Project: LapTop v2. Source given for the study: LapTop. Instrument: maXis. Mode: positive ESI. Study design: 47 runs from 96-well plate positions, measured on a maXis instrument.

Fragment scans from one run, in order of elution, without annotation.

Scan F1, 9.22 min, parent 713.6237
211.095 : 37%,
226.958 : 55%,
265.963 : 47%,
292.178 : 38%,
361.204 : 38%,
385.754 : 40%,
401.231 : 37%,
429.258 : 74%,
430.266 : 50%,
430.935 : 38%,
431.278 : 42%,
457.291 : 61%,
459.314 : 48%,
533.319 : 41%,
645.466 : 44%,
711.509 : 100%,
711.559 : 63%,
711.893 : 38%

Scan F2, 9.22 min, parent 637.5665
158.963 : 30%,
226.950 : 100%,
265.967 : 26%,
269.074 : 12%,
283.260 : 14%,
294.936 : 16%,
308.225 : 14%,
311.288 : 19%,
320.109 : 15%,
362.921 : 20%,
371.262 : 13%,
401.932 : 17%,
430.911 : 13%,
545.368 : 13%,
568.431 : 15%,
634.494 : 21%,
634.528 : 13%,
635.508 : 41%

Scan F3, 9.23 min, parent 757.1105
129.995 : 8%,
173.149 : 8%,
226.953 : 16%,
235.946 : 7%,
265.964 : 13%,
420.886 : 12%,
430.910 : 9%,
566.879 : 8%,
712.402 : 11%,
727.513 : 24%,
728.014 : 10%,
750.871 : 9%,
753.558 : 8%,
753.641 : 9%,
754.605 : 16%,
755.291 : 8%,
755.529 : 38%,
755.598 : 100%

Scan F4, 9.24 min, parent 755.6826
99.050 : 47%,
158.969 : 86%,
177.099 : 50%,
226.957 : 100%,
359.232 : 47%,
431.288 : 63%,
460.696 : 47%,
483.342 : 48%,
485.350 : 49%,
498.340 : 48%,
525.356 : 50%,
594.177 : 46%,
677.174 : 46%,
725.002 : 55%,
751.528 : 47%,
752.530 : 57%,
752.591 : 73%,
753.582 : 77%

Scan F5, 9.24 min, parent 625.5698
158.963 : 35%,
226.950 : 65%,
301.173 : 37%,
310.104 : 34%,
317.176 : 100%,
347.224 : 48%,
365.139 : 37%,
437.350 : 35%,
447.400 : 34%,
542.439 : 39%,
559.445 : 44%,
590.398 : 39%,
622.427 : 61%,
622.462 : 59%,
622.489 : 57%,
622.946 : 46%,
623.451 : 57%,
623.938 : 55%

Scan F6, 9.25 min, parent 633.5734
158.965 : 30%,
226.951 : 100%,
227.950 : 12%,
317.173 : 10%,
318.174 : 14%,
318.202 : 15%,
337.109 : 9%,
347.215 : 10%,
362.923 : 18%,
365.124 : 9%,
430.917 : 14%,
498.904 : 8%,
589.744 : 14%,
600.895 : 9%,
630.466 : 13%,
630.963 : 14%,
631.486 : 46%,
631.812 : 10%

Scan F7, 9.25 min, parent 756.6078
158.968 : 40%,
226.954 : 65%,
243.094 : 24%,
362.936 : 26%,
365.743 : 26%,
471.315 : 27%,
687.503 : 25%,
691.473 : 33%,
720.639 : 38%,
727.490 : 40%,
727.998 : 35%,
731.635 : 28%,
735.480 : 25%,
748.523 : 26%,
753.027 : 47%,
753.564 : 39%,
753.573 : 48%,
756.603 : 100%

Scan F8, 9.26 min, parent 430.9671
129.991 : 7%,
158.909 : 8%,
158.962 : 100%,
161.125 : 9%,
192.030 : 7%,
205.086 : 7%,
226.953 : 94%,
227.948 : 8%,
227.968 : 9%,
261.140 : 7%,
311.341 : 7%,
312.335 : 8%,
361.262 : 9%,
387.319 : 7%,
390.252 : 10%,
409.134 : 8%,
428.356 : 7%,
429.329 : 20%

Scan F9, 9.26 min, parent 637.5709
107.970 : 16%,
156.992 : 18%,
158.962 : 52%,
223.089 : 17%,
226.952 : 100%,
226.978 : 24%,
283.262 : 27%,
294.941 : 25%,
362.921 : 36%,
430.915 : 20%,
617.864 : 19%,
622.460 : 19%,
634.419 : 18%,
634.511 : 26%,
635.434 : 25%,
635.473 : 32%,
635.523 : 43%,
635.563 : 45%

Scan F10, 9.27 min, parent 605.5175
129.989 : 16%,
158.974 : 9%,
226.951 : 50%,
262.011 : 9%,
265.964 : 27%,
305.175 : 9%,
319.188 : 23%,
333.949 : 12%,
347.222 : 100%,
348.220 : 12%,
365.145 : 10%,
401.929 : 19%,
447.387 : 9%,
575.504 : 10%,
577.266 : 11%,
602.117 : 10%,
602.445 : 13%,
603.461 : 78%

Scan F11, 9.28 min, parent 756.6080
226.951 : 100%,
265.961 : 53%,
362.922 : 55%,
430.917 : 91%,
446.307 : 47%,
473.292 : 43%,
548.461 : 47%,
618.061 : 34%,
711.125 : 37%,
721.977 : 38%,
731.300 : 39%,
736.823 : 35%,
753.165 : 60%,
753.572 : 56%,
753.582 : 98%,
753.966 : 36%,
754.513 : 46%,
754.627 : 39%

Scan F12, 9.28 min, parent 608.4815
129.927 : 47%,
129.988 : 50%,
197.973 : 77%,
226.953 : 74%,
231.059 : 47%,
255.111 : 61%,
265.962 : 48%,
287.196 : 50%,
336.930 : 46%,
365.264 : 46%,
371.259 : 49%,
589.146 : 69%,
589.398 : 47%,
589.737 : 62%,
605.465 : 100%,
605.514 : 49%,
606.423 : 73%,
606.458 : 93%

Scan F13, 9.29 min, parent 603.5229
158.972 : 10%,
197.976 : 13%,
202.899 : 8%,
211.127 : 11%,
226.951 : 35%,
265.959 : 27%,
318.217 : 10%,
330.746 : 8%,
347.221 : 100%,
348.221 : 26%,
362.921 : 8%,
365.140 : 11%,
401.934 : 8%,
600.462 : 10%,
601.438 : 10%,
601.452 : 8%,
601.496 : 18%,
601.512 : 8%

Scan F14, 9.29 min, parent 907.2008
158.962 : 26%,
226.951 : 48%,
362.924 : 42%,
498.902 : 31%,
566.887 : 27%,
634.878 : 35%,
635.891 : 26%,
702.849 : 39%,
771.854 : 23%,
872.607 : 100%,
873.118 : 59%,
873.622 : 39%,
874.111 : 32%,
903.668 : 46%,
903.681 : 27%,
904.690 : 67%,
905.149 : 25%,
905.664 : 60%

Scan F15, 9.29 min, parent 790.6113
158.962 : 22%,
191.182 : 20%,
226.950 : 31%,
265.956 : 26%,
456.773 : 19%,
613.009 : 19%,
631.476 : 18%,
755.437 : 21%,
756.525 : 100%,
757.030 : 66%,
757.113 : 19%,
757.534 : 46%,
758.023 : 23%,
758.070 : 23%,
787.567 : 31%,
788.562 : 31%,
788.620 : 34%,
790.617 : 18%

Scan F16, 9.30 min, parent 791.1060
226.952 : 28%,
266.972 : 14%,
333.210 : 14%,
396.198 : 14%,
410.853 : 14%,
430.904 : 19%,
471.402 : 13%,
725.531 : 14%,
756.529 : 100%,
756.799 : 15%,
757.030 : 85%,
757.532 : 52%,
758.035 : 21%,
760.277 : 13%,
770.153 : 18%,
787.564 : 36%,
788.572 : 46%,
789.572 : 49%

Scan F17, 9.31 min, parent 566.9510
123.048 : 11%,
132.994 : 9%,
158.964 : 38%,
217.048 : 13%,
226.953 : 100%,
251.123 : 10%,
265.960 : 16%,
280.846 : 10%,
295.940 : 10%,
327.273 : 10%,
362.928 : 23%,
389.215 : 9%,
430.900 : 14%,
535.417 : 10%,
563.430 : 19%,
564.418 : 14%,
564.882 : 12%,
565.398 : 17%

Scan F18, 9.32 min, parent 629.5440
149.018 : 7%,
177.819 : 7%,
196.107 : 8%,
211.127 : 7%,
226.953 : 12%,
299.122 : 8%,
317.172 : 100%,
318.178 : 23%,
345.204 : 9%,
347.217 : 11%,
359.913 : 10%,
361.239 : 8%,
374.261 : 7%,
375.250 : 9%,
589.406 : 8%,
626.559 : 7%,
627.458 : 9%,
627.492 : 10%

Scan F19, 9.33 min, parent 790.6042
226.949 : 20%,
243.935 : 9%,
265.964 : 10%,
313.044 : 9%,
354.168 : 8%,
430.924 : 15%,
469.926 : 10%,
583.890 : 10%,
756.527 : 100%,
757.031 : 65%,
757.528 : 37%,
758.027 : 31%,
758.521 : 11%,
786.623 : 9%,
787.565 : 18%,
788.083 : 11%,
788.195 : 10%,
788.573 : 15%

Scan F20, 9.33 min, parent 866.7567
117.094 : 35%,
173.157 : 33%,
226.948 : 90%,
258.968 : 35%,
265.962 : 71%,
294.938 : 42%,
354.101 : 35%,
430.934 : 100%,
456.836 : 39%,
469.933 : 41%,
566.887 : 42%,
581.400 : 40%,
673.937 : 33%,
832.107 : 33%,
835.604 : 33%,
842.879 : 34%,
863.605 : 42%,
864.630 : 53%

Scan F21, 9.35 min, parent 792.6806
241.741 : 6%,
254.197 : 6%,
323.181 : 7%,
346.198 : 6%,
381.191 : 7%,
408.748 : 6%,
430.905 : 7%,
482.299 : 8%,
483.268 : 10%,
490.018 : 6%,
506.337 : 6%,
602.885 : 7%,
719.128 : 6%,
756.527 : 100%,
757.033 : 100%,
757.525 : 43%,
758.040 : 12%,
790.580 : 17%

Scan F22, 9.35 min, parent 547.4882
135.121 : 14%,
151.115 : 11%,
151.967 : 13%,
257.144 : 16%,
260.966 : 11%,
263.161 : 100%,
263.197 : 22%,
263.859 : 14%,
264.163 : 10%,
277.170 : 13%,
298.335 : 12%,
298.359 : 20%,
306.002 : 11%,
331.202 : 11%,
365.173 : 12%,
545.257 : 16%,
545.425 : 18%,
545.471 : 13%

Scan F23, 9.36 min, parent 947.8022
158.963 : 21%,
199.146 : 18%,
226.952 : 100%,
265.960 : 94%,
266.964 : 18%,
336.999 : 18%,
362.926 : 38%,
375.104 : 17%,
401.931 : 22%,
430.911 : 17%,
469.922 : 22%,
792.634 : 29%,
806.051 : 21%,
827.599 : 19%,
943.713 : 41%,
944.438 : 21%,
944.640 : 19%,
945.711 : 53%

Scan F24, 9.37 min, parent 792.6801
129.986 : 5%,
226.952 : 14%,
252.879 : 6%,
376.328 : 7%,
482.320 : 9%,
483.322 : 7%,
632.441 : 6%,
736.515 : 5%,
756.528 : 100%,
756.747 : 7%,
757.033 : 75%,
757.529 : 49%,
758.029 : 13%,
758.528 : 7%,
789.081 : 7%,
789.271 : 6%,
789.585 : 7%,
789.871 : 6%

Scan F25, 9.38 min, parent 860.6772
226.950 : 13%,
276.097 : 10%,
375.933 : 10%,
482.298 : 12%,
544.366 : 10%,
582.411 : 11%,
718.989 : 11%,
757.021 : 13%,
792.595 : 100%,
793.594 : 29%,
793.678 : 11%,
794.603 : 12%,
814.584 : 10%,
830.594 : 15%,
831.185 : 10%,
857.682 : 34%,
858.615 : 16%,
858.664 : 18%

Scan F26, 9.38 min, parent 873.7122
120.075 : 46%,
158.961 : 44%,
226.951 : 100%,
265.961 : 64%,
362.924 : 62%,
362.959 : 47%,
365.142 : 46%,
430.921 : 72%,
537.893 : 43%,
605.899 : 42%,
615.400 : 54%,
689.628 : 43%,
702.882 : 48%,
756.520 : 51%,
788.475 : 44%,
869.650 : 83%,
870.628 : 99%,
871.629 : 91%

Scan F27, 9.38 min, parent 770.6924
158.963 : 36%,
226.954 : 100%,
262.252 : 63%,
263.255 : 22%,
362.920 : 38%,
365.136 : 17%,
429.251 : 16%,
430.914 : 33%,
485.283 : 28%,
487.299 : 21%,
513.320 : 29%,
572.536 : 16%,
590.546 : 17%,
632.954 : 14%,
702.555 : 18%,
746.560 : 15%,
767.669 : 15%,
770.688 : 17%

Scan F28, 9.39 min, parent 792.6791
158.976 : 8%,
203.071 : 6%,
226.970 : 10%,
449.987 : 6%,
482.337 : 9%,
511.370 : 9%,
513.352 : 7%,
756.579 : 99%,
757.083 : 100%,
757.156 : 13%,
757.585 : 67%,
758.080 : 18%,
758.181 : 7%,
758.585 : 9%,
789.608 : 10%,
789.693 : 6%,
790.620 : 10%,
791.090 : 8%

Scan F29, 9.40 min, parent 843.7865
98.022 : 13%,
158.975 : 21%,
226.968 : 40%,
227.974 : 13%,
362.948 : 18%,
433.374 : 100%,
433.437 : 16%,
434.380 : 29%,
435.371 : 15%,
756.585 : 15%,
757.085 : 26%,
757.141 : 11%,
757.581 : 22%,
758.077 : 17%,
839.708 : 19%,
840.704 : 12%,
841.651 : 21%,
841.712 : 21%

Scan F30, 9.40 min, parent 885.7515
158.972 : 71%,
226.968 : 35%,
247.191 : 27%,
304.988 : 35%,
347.211 : 30%,
485.313 : 29%,
603.448 : 30%,
609.431 : 36%,
617.887 : 27%,
631.464 : 58%,
632.467 : 33%,
633.481 : 29%,
666.478 : 30%,
744.592 : 30%,
748.819 : 29%,
767.865 : 28%,
882.718 : 61%,
883.742 : 100%

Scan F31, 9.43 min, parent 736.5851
158.976 : 21%,
195.109 : 17%,
219.154 : 17%,
226.968 : 100%,
294.964 : 49%,
362.953 : 24%,
401.971 : 19%,
430.955 : 31%,
461.380 : 17%,
531.008 : 17%,
590.442 : 17%,
692.174 : 19%,
700.818 : 19%,
733.245 : 30%,
733.599 : 49%,
734.056 : 22%,
734.821 : 18%,
735.057 : 17%

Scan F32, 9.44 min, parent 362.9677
80.000 : 31%,
80.112 : 38%,
90.977 : 29%,
158.963 : 100%,
159.965 : 32%,
188.240 : 32%,
226.951 : 71%,
227.764 : 34%,
228.984 : 36%,
243.102 : 35%,
255.037 : 31%,
280.199 : 29%,
289.746 : 29%,
331.212 : 33%,
343.177 : 34%,
361.186 : 31%,
361.234 : 79%,
361.265 : 74%

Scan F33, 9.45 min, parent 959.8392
110.088 : 39%,
133.069 : 35%,
158.960 : 47%,
226.951 : 100%,
227.953 : 32%,
262.056 : 36%,
265.960 : 40%,
294.938 : 33%,
362.921 : 36%,
430.920 : 34%,
563.374 : 43%,
703.435 : 33%,
792.583 : 45%,
928.378 : 37%,
949.393 : 34%,
955.685 : 41%,
955.755 : 36%,
957.706 : 71%

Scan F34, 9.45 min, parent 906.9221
158.964 : 19%,
197.972 : 14%,
216.810 : 14%,
226.952 : 100%,
227.949 : 12%,
259.259 : 13%,
362.923 : 29%,
430.915 : 17%,
433.258 : 16%,
498.904 : 14%,
776.547 : 14%,
872.626 : 37%,
872.691 : 12%,
873.116 : 32%,
873.610 : 25%,
874.123 : 22%,
903.663 : 12%,
904.659 : 19%

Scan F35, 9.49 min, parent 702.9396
95.023 : 9%,
138.070 : 10%,
158.964 : 49%,
158.999 : 9%,
167.938 : 10%,
168.072 : 9%,
173.788 : 10%,
226.953 : 100%,
266.122 : 11%,
286.847 : 9%,
291.014 : 11%,
362.926 : 25%,
363.243 : 9%,
365.139 : 14%,
499.893 : 10%,
505.274 : 10%,
659.475 : 11%,
700.512 : 11%

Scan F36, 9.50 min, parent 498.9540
90.976 : 9%,
107.962 : 10%,
115.918 : 9%,
138.993 : 8%,
149.996 : 9%,
158.965 : 79%,
226.815 : 8%,
226.953 : 100%,
227.996 : 9%,
229.000 : 7%,
230.948 : 7%,
294.943 : 10%,
362.064 : 10%,
362.918 : 11%,
365.128 : 8%,
368.182 : 9%,
435.012 : 8%,
497.304 : 7%

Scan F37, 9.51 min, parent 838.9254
128.003 : 6%,
157.880 : 7%,
158.964 : 27%,
186.135 : 6%,
204.995 : 6%,
217.071 : 6%,
226.951 : 100%,
227.955 : 9%,
255.012 : 6%,
362.929 : 22%,
380.263 : 6%,
430.916 : 14%,
469.293 : 7%,
517.423 : 6%,
710.500 : 6%,
752.969 : 7%,
803.460 : 8%,
835.564 : 8%

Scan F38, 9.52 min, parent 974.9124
226.951 : 46%,
362.928 : 56%,
380.263 : 16%,
401.930 : 15%,
430.913 : 100%,
431.918 : 15%,
435.190 : 16%,
498.904 : 44%,
566.884 : 58%,
634.885 : 41%,
674.903 : 14%,
702.865 : 31%,
741.868 : 16%,
760.902 : 15%,
770.854 : 49%,
916.877 : 14%,
971.700 : 20%,
972.710 : 17%

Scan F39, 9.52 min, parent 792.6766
107.964 : 19%,
147.135 : 17%,
159.114 : 17%,
178.045 : 20%,
184.070 : 28%,
187.197 : 18%,
226.950 : 38%,
265.966 : 38%,
376.357 : 17%,
426.522 : 17%,
514.387 : 17%,
695.715 : 19%,
756.527 : 94%,
757.032 : 100%,
757.532 : 60%,
758.025 : 20%,
759.290 : 18%,
788.558 : 23%

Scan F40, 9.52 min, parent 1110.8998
86.915 : 18%,
226.951 : 100%,
265.968 : 22%,
294.941 : 25%,
362.925 : 71%,
363.954 : 20%,
430.912 : 59%,
484.045 : 17%,
498.906 : 19%,
550.358 : 17%,
566.887 : 24%,
634.885 : 20%,
705.890 : 21%,
722.449 : 19%,
822.442 : 16%,
904.649 : 15%,
963.848 : 15%,
1107.801 : 15%

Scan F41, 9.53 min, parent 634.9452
80.967 : 13%,
90.984 : 34%,
158.909 : 11%,
158.978 : 57%,
159.976 : 10%,
199.014 : 11%,
199.115 : 10%,
226.970 : 100%,
229.024 : 11%,
265.986 : 11%,
294.964 : 11%,
295.027 : 11%,
311.321 : 21%,
319.228 : 11%,
329.270 : 10%,
360.072 : 11%,
362.952 : 12%,
379.158 : 11%

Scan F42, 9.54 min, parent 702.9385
135.051 : 7%,
158.978 : 42%,
174.798 : 7%,
197.988 : 8%,
226.970 : 100%,
294.961 : 8%,
314.222 : 6%,
361.273 : 6%,
362.960 : 24%,
363.952 : 7%,
365.175 : 8%,
366.931 : 7%,
393.260 : 7%,
401.258 : 9%,
541.885 : 8%,
632.504 : 7%,
633.514 : 7%,
666.528 : 7%

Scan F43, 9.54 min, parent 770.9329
114.955 : 5%,
158.979 : 34%,
226.971 : 100%,
227.969 : 6%,
228.977 : 6%,
229.100 : 5%,
262.280 : 9%,
293.056 : 6%,
308.195 : 6%,
362.954 : 10%,
388.870 : 5%,
430.949 : 10%,
431.090 : 5%,
455.333 : 6%,
498.938 : 7%,
514.371 : 5%,
602.974 : 6%,
752.818 : 5%

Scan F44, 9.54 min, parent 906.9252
158.977 : 23%,
226.969 : 100%,
227.969 : 15%,
294.958 : 31%,
362.959 : 75%,
430.948 : 62%,
469.971 : 14%,
498.939 : 41%,
499.938 : 14%,
566.939 : 32%,
634.934 : 21%,
636.926 : 13%,
702.924 : 25%,
770.906 : 21%,
872.677 : 16%,
873.184 : 15%,
880.690 : 17%,
904.224 : 16%

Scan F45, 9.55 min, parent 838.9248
150.942 : 5%,
152.181 : 6%,
158.978 : 30%,
198.002 : 5%,
226.971 : 100%,
265.973 : 9%,
362.957 : 31%,
430.948 : 31%,
437.229 : 9%,
498.953 : 8%,
566.945 : 6%,
749.053 : 6%,
772.650 : 6%,
773.600 : 6%,
795.553 : 6%,
803.673 : 5%,
807.641 : 7%,
835.647 : 8%

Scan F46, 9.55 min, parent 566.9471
86.976 : 10%,
90.983 : 16%,
101.069 : 8%,
102.933 : 10%,
129.997 : 8%,
144.942 : 12%,
158.932 : 9%,
158.976 : 100%,
162.953 : 8%,
216.106 : 11%,
226.970 : 58%,
227.979 : 16%,
283.318 : 9%,
289.195 : 10%,
301.263 : 11%,
310.341 : 20%,
436.023 : 9%,
565.447 : 12%

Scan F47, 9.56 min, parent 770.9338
158.978 : 13%,
197.016 : 5%,
226.971 : 100%,
227.980 : 7%,
262.272 : 7%,
294.963 : 18%,
362.956 : 61%,
363.008 : 5%,
388.942 : 5%,
430.950 : 42%,
431.955 : 4%,
498.944 : 18%,
566.935 : 7%,
634.921 : 9%,
695.857 : 4%,
738.575 : 4%,
768.641 : 5%,
770.933 : 4%

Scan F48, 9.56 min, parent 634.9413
90.987 : 9%,
92.954 : 8%,
124.153 : 9%,
158.978 : 33%,
226.972 : 100%,
227.974 : 9%,
243.968 : 11%,
275.889 : 8%,
287.022 : 9%,
299.014 : 10%,
362.942 : 8%,
366.178 : 8%,
375.278 : 8%,
449.324 : 8%,
560.420 : 8%,
589.437 : 8%,
601.540 : 8%,
601.949 : 8%

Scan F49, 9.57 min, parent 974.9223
226.971 : 88%,
227.010 : 18%,
265.984 : 16%,
294.970 : 24%,
362.957 : 100%,
369.201 : 12%,
430.950 : 81%,
498.942 : 37%,
566.931 : 49%,
634.926 : 22%,
702.924 : 57%,
743.925 : 12%,
770.923 : 21%,
771.897 : 19%,
838.903 : 32%,
907.499 : 15%,
971.797 : 20%,
972.766 : 13%

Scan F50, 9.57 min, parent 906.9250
158.977 : 22%,
226.970 : 99%,
227.970 : 12%,
294.964 : 10%,
362.958 : 100%,
430.955 : 71%,
431.958 : 12%,
498.943 : 38%,
566.930 : 41%,
567.941 : 11%,
634.920 : 29%,
702.928 : 25%,
770.902 : 11%,
770.982 : 11%,
838.891 : 15%,
872.683 : 11%,
873.191 : 12%,
906.914 : 11%

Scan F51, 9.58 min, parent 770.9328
158.965 : 13%,
226.953 : 100%,
227.954 : 5%,
228.952 : 4%,
262.251 : 5%,
294.938 : 10%,
362.926 : 50%,
363.928 : 6%,
364.924 : 5%,
430.914 : 32%,
431.923 : 5%,
432.924 : 6%,
488.303 : 4%,
498.902 : 14%,
566.890 : 8%,
634.874 : 6%,
768.144 : 5%,
768.598 : 4%

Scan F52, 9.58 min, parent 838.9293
60.002 : 5%,
85.087 : 5%,
124.900 : 4%,
140.969 : 5%,
158.963 : 52%,
226.952 : 100%,
230.927 : 4%,
261.128 : 5%,
294.942 : 13%,
362.926 : 39%,
363.929 : 5%,
376.967 : 5%,
430.915 : 20%,
488.874 : 4%,
498.892 : 18%,
566.938 : 5%,
582.457 : 5%,
792.882 : 5%

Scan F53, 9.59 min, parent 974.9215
158.963 : 14%,
226.951 : 74%,
294.936 : 19%,
362.927 : 94%,
363.928 : 15%,
430.914 : 100%,
430.959 : 21%,
431.915 : 14%,
498.896 : 57%,
499.919 : 13%,
566.886 : 62%,
634.874 : 43%,
634.968 : 12%,
702.863 : 40%,
770.850 : 30%,
838.838 : 17%,
839.843 : 17%,
972.718 : 12%

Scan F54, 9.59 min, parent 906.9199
90.977 : 3%,
91.058 : 4%,
158.965 : 17%,
226.953 : 100%,
227.953 : 8%,
286.988 : 6%,
294.942 : 5%,
349.217 : 3%,
357.158 : 4%,
362.929 : 29%,
430.917 : 27%,
498.244 : 3%,
498.905 : 8%,
566.881 : 5%,
634.893 : 4%,
702.864 : 4%,
873.137 : 4%

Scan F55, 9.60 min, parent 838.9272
85.924 : 3%,
90.976 : 6%,
158.965 : 57%,
159.964 : 4%,
191.818 : 3%,
226.952 : 100%,
227.952 : 6%,
294.936 : 3%,
362.928 : 30%,
430.912 : 19%,
498.899 : 6%

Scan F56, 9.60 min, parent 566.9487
45.040 : 6%,
86.123 : 6%,
90.937 : 7%,
90.977 : 12%,
144.928 : 7%,
158.965 : 86%,
159.968 : 6%,
196.107 : 8%,
206.884 : 6%,
209.077 : 7%,
225.110 : 7%,
226.952 : 100%,
227.953 : 25%,
228.957 : 7%,
245.092 : 7%,
294.922 : 8%,
362.923 : 7%,
565.414 : 7%

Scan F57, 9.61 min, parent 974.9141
158.963 : 20%,
226.951 : 100%,
265.952 : 9%,
294.939 : 16%,
362.925 : 69%,
362.993 : 8%,
430.915 : 89%,
431.910 : 11%,
431.936 : 9%,
498.898 : 49%,
566.885 : 40%,
567.896 : 11%,
634.875 : 28%,
702.862 : 53%,
770.850 : 30%,
771.841 : 10%,
838.842 : 11%,
906.833 : 9%

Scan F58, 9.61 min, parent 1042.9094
158.965 : 26%,
226.952 : 100%,
227.949 : 12%,
294.942 : 11%,
362.927 : 83%,
430.913 : 68%,
431.912 : 15%,
431.989 : 9%,
498.901 : 64%,
566.887 : 47%,
566.974 : 10%,
634.876 : 61%,
636.881 : 11%,
702.862 : 69%,
770.855 : 77%,
838.839 : 36%,
906.831 : 28%,
974.799 : 14%

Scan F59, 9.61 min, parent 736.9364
158.962 : 35%,
226.951 : 100%,
228.964 : 6%,
264.929 : 7%,
294.939 : 9%,
333.950 : 8%,
351.725 : 7%,
362.925 : 49%,
363.927 : 9%,
365.101 : 6%,
394.169 : 6%,
430.913 : 55%,
431.910 : 7%,
469.926 : 7%,
498.907 : 30%,
566.886 : 6%,
634.872 : 11%,
702.864 : 10%

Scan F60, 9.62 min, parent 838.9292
90.976 : 5%,
158.964 : 37%,
226.951 : 100%,
227.955 : 8%,
294.940 : 7%,
362.927 : 24%,
430.912 : 17%,
498.899 : 5%,
566.887 : 6%

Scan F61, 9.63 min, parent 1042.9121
158.963 : 29%,
226.951 : 100%,
294.941 : 17%,
362.926 : 62%,
430.913 : 66%,
431.907 : 9%,
432.920 : 9%,
498.901 : 54%,
566.888 : 45%,
634.875 : 20%,
635.913 : 8%,
702.865 : 35%,
770.851 : 35%,
838.848 : 30%,
906.824 : 24%,
907.824 : 7%,
941.299 : 7%,
974.814 : 16%

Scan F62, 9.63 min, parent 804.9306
158.962 : 23%,
226.952 : 100%,
227.954 : 9%,
244.743 : 6%,
265.960 : 11%,
294.937 : 13%,
362.924 : 60%,
430.915 : 48%,
431.914 : 7%,
431.920 : 6%,
498.896 : 24%,
499.917 : 6%,
566.887 : 31%,
566.944 : 8%,
634.884 : 21%,
702.866 : 13%,
770.849 : 11%,
803.098 : 6%

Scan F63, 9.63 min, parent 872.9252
158.964 : 17%,
158.996 : 5%,
226.952 : 100%,
227.956 : 6%,
294.937 : 14%,
362.926 : 40%,
363.936 : 6%,
430.912 : 33%,
431.910 : 7%,
498.902 : 22%,
499.898 : 7%,
566.888 : 18%,
567.886 : 6%,
634.881 : 13%,
702.858 : 14%,
704.849 : 6%,
770.851 : 17%,
838.841 : 8%

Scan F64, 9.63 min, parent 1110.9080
158.966 : 27%,
226.950 : 100%,
294.940 : 7%,
362.926 : 22%,
430.912 : 59%,
431.918 : 9%,
498.905 : 24%,
499.910 : 6%,
566.886 : 20%,
634.871 : 25%,
702.859 : 31%,
703.872 : 8%,
770.857 : 17%,
771.837 : 8%,
838.837 : 21%,
906.819 : 21%,
974.826 : 7%,
1042.777 : 13%

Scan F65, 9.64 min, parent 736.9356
158.962 : 17%,
203.244 : 3%,
226.952 : 100%,
228.951 : 4%,
294.941 : 10%,
362.925 : 34%,
364.927 : 4%,
406.760 : 4%,
430.913 : 40%,
498.901 : 10%,
499.895 : 4%,
566.887 : 5%,
566.958 : 3%,
567.901 : 4%,
634.876 : 10%,
687.519 : 3%,
702.852 : 10%,
733.493 : 3%

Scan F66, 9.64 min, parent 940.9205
158.962 : 16%,
226.951 : 100%,
227.958 : 16%,
294.932 : 17%,
362.925 : 62%,
363.932 : 15%,
420.722 : 9%,
430.914 : 53%,
431.918 : 8%,
498.902 : 25%,
566.888 : 13%,
634.875 : 24%,
635.874 : 10%,
702.863 : 30%,
770.850 : 16%,
838.829 : 16%,
839.829 : 8%,
906.823 : 10%

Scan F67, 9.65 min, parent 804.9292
158.966 : 24%,
174.927 : 8%,
198.980 : 7%,
226.952 : 100%,
228.968 : 7%,
294.933 : 12%,
337.108 : 10%,
362.926 : 71%,
363.930 : 8%,
430.914 : 55%,
431.906 : 9%,
498.897 : 19%,
566.884 : 20%,
634.877 : 31%,
702.856 : 28%,
770.858 : 20%,
801.554 : 8%,
802.601 : 9%

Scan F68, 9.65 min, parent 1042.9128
226.953 : 75%,
227.957 : 9%,
294.933 : 13%,
362.926 : 41%,
363.937 : 9%,
430.911 : 100%,
431.931 : 11%,
432.924 : 8%,
498.906 : 31%,
566.883 : 38%,
634.875 : 43%,
635.877 : 10%,
646.500 : 9%,
702.866 : 35%,
770.846 : 28%,
771.837 : 14%,
838.836 : 13%,
906.832 : 16%

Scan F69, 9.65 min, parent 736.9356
126.091 : 7%,
158.963 : 37%,
191.069 : 8%,
226.952 : 100%,
227.955 : 8%,
294.934 : 19%,
302.353 : 8%,
362.924 : 50%,
382.122 : 8%,
399.159 : 7%,
430.912 : 48%,
431.919 : 20%,
566.880 : 10%,
634.881 : 7%,
635.883 : 7%,
668.439 : 8%,
702.860 : 10%,
734.621 : 8%

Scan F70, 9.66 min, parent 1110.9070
158.965 : 28%,
226.952 : 55%,
227.944 : 21%,
294.953 : 19%,
362.927 : 38%,
362.969 : 18%,
430.912 : 100%,
498.901 : 27%,
566.887 : 32%,
634.862 : 46%,
702.861 : 60%,
770.848 : 48%,
838.837 : 37%,
839.827 : 20%,
906.828 : 23%,
940.816 : 21%,
974.815 : 39%,
1042.768 : 23%

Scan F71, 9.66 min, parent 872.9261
158.967 : 43%,
226.951 : 92%,
283.020 : 15%,
362.928 : 43%,
365.142 : 15%,
378.911 : 13%,
430.914 : 100%,
451.239 : 16%,
498.899 : 44%,
515.302 : 17%,
566.881 : 22%,
634.860 : 27%,
702.853 : 36%,
770.852 : 34%,
808.709 : 15%,
817.600 : 15%,
852.919 : 14%,
870.637 : 15%

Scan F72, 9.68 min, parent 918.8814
180.163 : 47%,
217.784 : 40%,
226.952 : 100%,
242.912 : 44%,
288.926 : 64%,
306.893 : 43%,
308.897 : 49%,
442.881 : 40%,
444.854 : 67%,
510.852 : 65%,
541.295 : 50%,
576.831 : 39%,
589.977 : 39%,
645.839 : 44%,
646.823 : 90%,
718.713 : 40%,
751.568 : 39%,
852.266 : 41%
